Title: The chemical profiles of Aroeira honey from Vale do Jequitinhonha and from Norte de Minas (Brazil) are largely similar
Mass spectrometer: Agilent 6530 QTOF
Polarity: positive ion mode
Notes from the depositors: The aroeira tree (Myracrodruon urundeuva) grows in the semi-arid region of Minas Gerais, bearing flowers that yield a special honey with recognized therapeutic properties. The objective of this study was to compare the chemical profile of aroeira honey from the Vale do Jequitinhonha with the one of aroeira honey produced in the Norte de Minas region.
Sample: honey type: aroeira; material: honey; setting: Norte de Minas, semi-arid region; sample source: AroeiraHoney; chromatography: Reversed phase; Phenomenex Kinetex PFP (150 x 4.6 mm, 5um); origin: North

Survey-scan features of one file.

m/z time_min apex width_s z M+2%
189.129 11.45 2.0e3 5 - -
315.159 11.45 1.8e3 4 - -
273.172 11.45 1.7e3 5 - -
263.097 11.45 1.6e3 5 - -
149.095 11.45 1.6e3 21 - -
268.064 11.45 1.4e3 9 - -
350.103 11.45 1.4e3 21 - -
216.977 11.45 1.2e3 4 - -
163.113 11.46 2.0e3 5 - -
222.093 11.46 1.9e3 4 - -
363.111 11.46 1.5e3 10 - -
114.092 11.46 1.5e3 35 - -
205.087 11.46 1.2e3 4 - -
137.132 11.46 1.1e3 7 - -
309.099 11.47 3.4e3 6 1 -
375.134 11.47 2.0e3 4 - -
293.131 11.47 1.5e3 11 - -
305.156 11.47 1.4e3 8 - -
153.134 11.47 1.3e3 9 - -
111.046 11.47 1.3e3 7 - -
165.127 11.47 1.2e3 8 - -
201.124 11.47 1.7e3 35 - -
155.107 11.47 1.3e3 9 - -
141.092 11.47 1.2e3 7 - -
392.286 11.47 1.1e3 15 - -
122.130 11.48 1.7e3 8 - -
144.045 11.48 1.2e3 4 - -
431.169 11.48 1.2e3 5 - -
119.085 11.49 1.3e3 18 - -
243.941 11.49 1.2e3 51 - -
147.116 11.49 1.1e3 9 - -
267.154 11.50 1.1e3 5 - -
114.066 11.51 1.3e3 6 - -
198.128 11.52 1.5e3 8 - -
384.204 11.53 3.0e3 5 2 -
309.124 11.53 1.9e3 10 - -
349.182 11.53 1.5e3 10 - -
295.116 11.53 1.3e3 3 - -
133.063 11.53 1.2e3 15 - -
317.120 11.53 2.0e3 14 - -
261.131 11.53 2.0e3 58 - -
327.135 11.53 1.2e3 6 - -
367.129 11.53 1.1e3 6 - -
171.149 11.54 3.0e3 5 - -
235.094 11.54 2.4e3 5 - -
163.076 11.54 2.1e3 6 - -
451.203 11.54 1.4e3 4 - -
259.122 11.54 1.4e3 7 - -
296.128 11.54 1.4e3 4 - -
425.214 11.54 1.3e3 5 - -
268.133 11.55 3.6e3 4 - -
315.153 11.55 3.5e3 6 - -
163.074 11.55 2.1e3 9 - -
441.298 11.55 1.7e3 15 - -
163.117 11.55 1.6e3 6 - -
410.174 11.55 1.1e3 4 - -
414.270 11.56 4.3e3 32 - -
309.095 11.56 4.2e3 7 - -
255.059 11.56 3.8e3 5 - -
249.145 11.56 3.6e3 4 - -
325.038 11.56 3.3e3 4 - -
407.125 11.56 3.0e3 6 - -
153.091 11.56 2.4e3 5 - -
153.022 11.56 2.2e3 6 - -
331.108 11.56 1.6e3 13 - -
150.129 11.56 1.5e3 3 - -
453.111 11.56 1.5e3 3 - -
263.125 11.56 1.4e3 13 - -
136.079 11.56 1.2e3 13 - -
423.161 11.56 1.1e3 4 - -
419.315 11.56 1.1e3 4 - -
431.138 11.57 4.4e3 4 1 -
421.172 11.57 3.7e3 4 - -
603.270 11.57 3.4e3 3 - -
625.251 11.57 3.4e3 3 - -
325.036 11.57 3.3e3 5 - -
135.082 11.57 3.1e3 6 - -
212.092 11.57 2.7e3 4 - -
136.112 11.57 2.1e3 17 - -
171.102 11.57 2.1e3 5 - -
459.130 11.57 2.0e3 3 - -
157.122 11.57 2.0e3 5 - -
245.033 11.57 1.6e3 4 - -
481.110 11.57 1.4e3 4 - -
505.210 11.57 1.4e3 5 - -
231.052 11.57 1.4e3 5 - -
443.160 11.57 1.4e3 4 - -
422.168 11.57 1.3e3 4 - -
142.948 11.57 1.2e3 13 - -
395.198 11.57 1.2e3 12 - -
311.009 11.57 1.1e3 5 - -
313.175 11.57 1.1e3 6 - -
249.042 11.58 3.6e3 7 - -
329.173 11.58 3.0e3 33 - -
513.145 11.58 2.1e3 5 - -
213.082 11.58 1.8e3 13 - -
253.109 11.58 1.2e3 6 - -
307.110 11.58 1.1e3 11 - -
311.015 11.58 1.1e3 4 - -
383.149 11.58 2.1e3 4 - -
252.110 11.58 1.7e3 3 - -
291.120 11.58 1.4e3 4 - -
441.294 11.58 1.4e3 10 - -
108.080 11.59 4.5e3 79 - -
244.191 11.59 3.8e3 4 - -
393.189 11.59 2.9e3 5 - -
198.186 11.59 2.2e3 4 - -
352.099 11.59 1.3e3 23 - -
331.171 11.59 1.3e3 5 - -
245.078 11.59 1.2e3 4 - -
311.113 11.59 1.2e3 4 - -
257.135 11.60 2.9e3 10 - -
641.336 11.60 2.4e3 4 1 -
349.098 11.60 2.2e3 5 - -
353.304 11.60 1.8e3 31 - -
281.099 11.60 1.5e3 14 - -
305.101 11.60 1.2e3 4 - -
102.128 11.61 2.3e3 55 - -
289.098 11.61 1.2e3 3 - -
361.149 11.61 1.2e3 17 - -
355.171 11.61 1.1e3 7 - -
373.183 11.62 3.3e3 5 - -
229.142 11.62 2.2e3 6 - -
365.108 11.62 1.8e3 14 - -
152.018 11.62 1.3e3 6 - -
445.797 11.63 3.0e3 150 - -
382.145 11.63 1.8e3 8 - -
269.099 11.64 1.8e3 4 - -
399.180 11.64 2.1e3 4 - -
337.122 11.64 1.3e3 8 - -
384.192 11.64 1.2e3 5 - -
198.128 11.64 1.1e3 20 - -
195.091 11.65 2.4e3 4 - -
217.082 11.65 1.8e3 5 - -
181.055 11.65 1.8e3 8 - -
386.144 11.65 1.6e3 5 - -
153.137 11.65 1.4e3 10 - -
337.116 11.65 1.4e3 4 - -
313.171 11.65 1.3e3 4 - -
124.110 11.65 1.2e3 5 - -
330.176 11.65 1.1e3 12 - -
223.100 11.65 1.1e3 6 - -
227.126 11.66 3.9e3 4 1 -
532.297 11.66 2.1e3 5 - -
133.102 11.66 1.7e3 6 - -
263.158 11.66 1.5e3 7 - -
133.065 11.66 1.1e3 6 - -
223.131 11.67 2.9e3 9 - -
150.121 11.67 2.0e3 10 - -
191.106 11.67 1.6e3 7 - -
209.113 11.67 1.3e3 6 - -
315.157 11.68 2.2e3 10 - -
303.147 11.68 1.6e3 10 - -
325.270 11.68 1.5e3 23 - -
305.153 11.68 1.1e3 3 - -
406.217 11.69 3.1e3 4 2 -
369.063 11.69 2.2e3 29 - -
243.121 11.69 2.1e3 7 - -
273.171 11.69 1.9e3 15 - -
279.162 11.69 1.6e3 5 - -
111.092 11.69 1.3e3 4 - -
149.060 11.69 2.3e3 11 - -
277.135 11.69 1.5e3 5 - -
237.110 11.69 1.3e3 7 - -
137.059 11.70 1.4e3 12 - -
410.151 11.70 1.2e3 5 - -
425.211 11.71 1.1e3 14 - -
109.076 11.72 2.4e3 7 - -
179.143 11.72 1.2e3 9 - -
151.112 11.73 2.4e3 6 - -
207.139 11.73 2.2e3 5 - -
291.197 11.73 2.1e3 7 - -
353.099 11.73 1.5e3 5 - -
239.127 11.73 1.3e3 7 - -
331.174 11.73 1.3e3 9 - -
351.135 11.73 1.2e3 5 - -
283.150 11.74 1.2e3 5 - -
293.131 11.74 1.9e3 11 - -
331.168 11.74 1.4e3 8 - -
368.068 11.74 1.3e3 22 - -
128.952 11.74 1.3e3 15 - -
441.802 11.74 1.2e3 42 - -
147.080 11.74 1.2e3 4 - -
122.128 11.75 1.8e3 10 - -
123.081 11.75 1.8e3 5 - -
217.105 11.75 1.6e3 12 - -
243.154 11.75 1.2e3 6 - -
134.893 11.75 1.2e3 14 - -
307.113 11.75 1.2e3 11 - -
393.117 11.76 4.5e3 4 - -
331.108 11.76 1.8e3 17 - -
114.065 11.76 1.1e3 8 - -
143.062 11.76 1.1e3 21 - -
315.155 11.77 2.1e3 4 - -
288.979 11.77 1.7e3 4 - -
136.114 11.77 1.6e3 4 - -
142.123 11.77 1.5e3 8 - -
216.050 11.78 3.6e3 4 - -
248.000 11.78 3.5e3 4 - -
153.055 11.78 3.0e3 4 - -
237.007 11.78 2.2e3 4 - -
327.074 11.78 1.5e3 4 - -
379.109 11.78 1.3e3 5 - -
232.028 11.78 1.3e3 4 - -
441.807 11.78 1.1e3 4 - -
389.207 11.78 1.1e3 4 - -
194.973 11.78 1.1e3 4 - -
114.092 11.78 1.1e3 22 - -
343.051 11.79 3.7e3 3 - -
321.126 11.79 3.6e3 6 - -
234.062 11.79 2.1e3 2 - -
107.049 11.79 2.0e3 5 - -
250.041 11.79 1.4e3 3 - -
175.023 11.79 1.4e3 4 - -
110.071 11.79 1.3e3 7 - -
271.118 11.79 1.2e3 7 - -
453.172 11.79 1.1e3 3 - -
330.178 11.79 1.1e3 5 - -
158.154 11.80 3.9e3 24 - -
262.238 11.80 3.3e3 5 - -
237.109 11.80 2.8e3 3 - -
309.129 11.80 2.0e3 5 - -
382.150 11.80 1.9e3 15 - -
234.150 11.80 1.3e3 37 - -
185.116 11.80 1.2e3 13 - -
215.123 11.80 1.1e3 6 - -
375.202 11.80 2.7e3 7 - -
385.121 11.80 2.1e3 3 - -
181.123 11.80 2.1e3 6 - -
317.117 11.80 1.7e3 18 - -
311.144 11.80 1.4e3 6 - -
269.133 11.80 1.3e3 16 - -
349.185 11.80 1.3e3 17 - -
270.115 11.80 1.1e3 8 - -
191.107 11.81 3.4e3 5 - -
209.118 11.81 3.2e3 6 - -
111.044 11.81 2.3e3 10 - -
149.096 11.81 1.7e3 8 - -
263.240 11.81 1.3e3 4 - -
134.098 11.81 1.2e3 16 - -
223.065 11.81 1.2e3 20 - -
361.099 11.81 1.2e3 9 - -
292.199 11.81 1.1e3 5 - -
355.172 11.81 1.1e3 7 - -
283.086 11.82 4.3e3 5 - -
291.199 11.82 3.2e3 7 - -
315.107 11.82 2.7e3 6 - -
253.104 11.82 2.0e3 5 - -
121.100 11.82 1.8e3 20 - -
198.149 11.82 1.6e3 4 - -
391.132 11.82 1.1e3 4 - -
239.125 11.82 1.1e3 5 - -
246.207 11.83 2.6e3 5 - -
163.114 11.83 2.1e3 5 - -
210.123 11.83 2.0e3 5 - -
136.022 11.83 1.4e3 7 - -
170.997 11.83 1.3e3 35 - -
210.150 11.83 1.2e3 5 - -
283.118 11.83 1.1e3 5 - -
136.077 11.83 1.1e3 3 - -
225.150 11.84 1.8e3 6 - -
153.133 11.84 1.7e3 7 - -
139.076 11.84 1.1e3 9 - -
316.119 11.85 2.0e3 4 - -
137.061 11.85 1.4e3 8 - -
133.101 11.85 1.4e3 11 - -
278.176 11.85 2.6e3 4 - -
428.232 11.85 2.4e3 6 - -
243.156 11.85 2.1e3 10 - -
123.117 11.85 1.5e3 4 - -
124.992 11.85 1.4e3 6 - -
287.150 11.85 1.4e3 5 - -
581.279 11.86 4.3e3 5 1 -
365.112 11.86 2.5e3 14 - -
201.125 11.86 1.4e3 13 - -
232.167 11.86 1.1e3 4 - -
315.158 11.87 2.7e3 6 - -
357.152 11.87 2.0e3 11 - -
261.044 11.87 1.1e3 2 - -
273.173 11.87 1.1e3 4 - -
249.147 11.88 2.9e3 5 - -
150.113 11.88 2.1e3 24 - -
150.127 11.88 2.0e3 10 - -
253.109 11.88 1.4e3 3 - -
405.108 11.88 1.1e3 4 - -
253.141 11.89 3.6e3 7 - -
405.245 11.89 1.6e3 6 - -
421.075 11.89 1.3e3 5 - -
146.061 11.89 1.1e3 13 - -
213.149 11.90 2.6e3 7 - -
129.102 11.90 2.1e3 35 - -
136.112 11.90 1.9e3 14 - -
279.063 11.90 1.8e3 8 - -
201.019 11.90 1.2e3 4 - -
394.300 11.90 1.1e3 18 - -
341.267 11.91 1.4e3 40 - -
293.136 11.91 1.4e3 7 - -
308.139 11.92 4.4e3 5 - -
441.176 11.92 1.9e3 4 - -
293.130 11.92 1.2e3 5 - -
245.080 11.92 1.2e3 7 - -
165.091 11.92 1.1e3 31 - -
234.146 11.92 1.1e3 6 - -
348.124 11.93 2.4e3 24 - -
144.175 11.93 1.7e3 15 - -
137.097 11.93 1.5e3 11 - -
249.043 11.93 1.3e3 10 - -
243.033 11.93 1.1e3 7 - -
924.014 11.93 1.1e3 15 - -
325.126 11.94 4.8e3 8 - -
249.111 11.94 3.4e3 4 - -
159.083 11.94 2.0e3 27 - -
287.142 11.94 1.2e3 3 - -
446.796 11.94 1.2e3 34 - -
455.185 11.94 1.1e3 3 - -
315.153 11.95 3.3e3 7 - -
309.130 11.95 2.5e3 6 - -
265.143 11.95 2.3e3 5 - -
281.044 11.95 1.5e3 26 - -
221.115 11.95 1.3e3 9 - -
121.102 11.95 1.2e3 5 - -
163.075 11.95 1.2e3 9 - -
164.930 11.95 1.2e3 7 - -
251.161 11.96 2.4e3 5 - -
405.248 11.96 2.0e3 9 - -
120.045 11.96 1.7e3 4 - -
346.153 11.96 1.6e3 7 - -
116.931 11.96 1.2e3 10 - -
123.116 11.96 1.2e3 7 - -
128.143 11.96 1.1e3 30 - -
277.136 11.96 3.6e3 6 - -
114.091 11.96 1.3e3 14 - -
281.173 11.96 1.2e3 13 - -
397.146 11.96 1.2e3 7 - -
217.107 11.96 1.2e3 8 - -
127.073 11.96 1.1e3 12 - -
289.124 11.96 1.1e3 6 - -
132.081 11.97 3.4e3 5 - -
178.087 11.97 3.3e3 5 - -
225.150 11.97 1.8e3 7 - -
352.098 11.97 1.7e3 26 - -
376.200 11.97 1.6e3 9 - -
335.141 11.97 1.6e3 6 - -
111.089 11.97 1.4e3 10 - -
220.112 11.97 1.3e3 3 - -
149.096 11.97 1.2e3 7 - -
164.109 11.97 1.1e3 4 - -
191.104 11.97 1.1e3 4 - -
143.061 11.98 1.4e3 15 - -
112.955 11.98 1.4e3 15 - -
185.120 11.98 1.2e3 8 - -
201.122 11.98 1.1e3 8 - -
291.191 11.98 1.1e3 5 - -
254.154 11.98 1.1e3 6 - -
450.245 11.99 2.8e3 4 2 -
193.159 11.99 1.3e3 5 - -
313.127 12.00 3.0e3 5 - -
273.174 12.00 1.4e3 6 - -
361.099 12.00 1.3e3 6 - -
353.245 12.01 2.9e3 4 - -
109.076 12.01 2.1e3 12 - -
150.124 12.01 2.0e3 6 - -
133.051 12.01 1.7e3 6 - -
305.156 12.01 1.7e3 10 - -
209.046 12.01 1.1e3 7 - -
239.130 12.01 1.1e3 3 - -
135.044 12.01 3.2e3 4 - -
207.138 12.01 3.0e3 4 - -
367.166 12.01 2.7e3 3 - -
449.791 12.01 1.5e3 21 - -
287.147 12.01 1.5e3 4 - -
125.097 12.01 1.3e3 7 - -
477.822 12.01 1.2e3 20 - -
367.066 12.02 4.5e3 28 1 -
377.113 12.02 3.3e3 3 - -
282.185 12.02 2.1e3 5 - -
625.307 12.02 1.7e3 4 - -
355.130 12.02 1.7e3 6 - -
170.154 12.02 1.4e3 4 - -
105.034 12.02 1.2e3 9 - -
198.149 12.03 1.5e3 5 - -
143.958 12.07 4.0e3 6 - -
126.969 12.07 2.9e3 5 - -
227.126 12.07 1.2e3 4 - -
182.962 12.08 1.7e3 5 - -
184.985 12.08 1.7e3 6 - -
114.067 12.08 1.3e3 7 - -
158.003 12.08 1.3e3 5 - -
182.985 12.08 1.3e3 5 - -
185.116 12.10 3.9e3 6 - -
299.089 12.10 3.1e3 5 - -
151.036 12.10 2.6e3 5 - -
111.009 12.10 2.5e3 3 - -
138.089 12.10 1.7e3 5 - -
143.003 12.10 1.7e3 4 - -
195.098 12.10 1.4e3 5 - -
392.284 12.10 1.1e3 7 - -
239.126 12.12 4.5e3 7 - -
371.168 12.12 3.5e3 7 - -
171.102 12.12 2.9e3 6 - -
112.006 12.12 2.5e3 3 - -
227.124 12.12 1.7e3 3 - -
223.094 12.12 1.5e3 3 - -
233.079 12.12 1.3e3 4 - -
177.957 12.12 1.3e3 5 - -
155.107 12.12 1.2e3 10 - -
113.964 12.14 2.5e3 3 - -
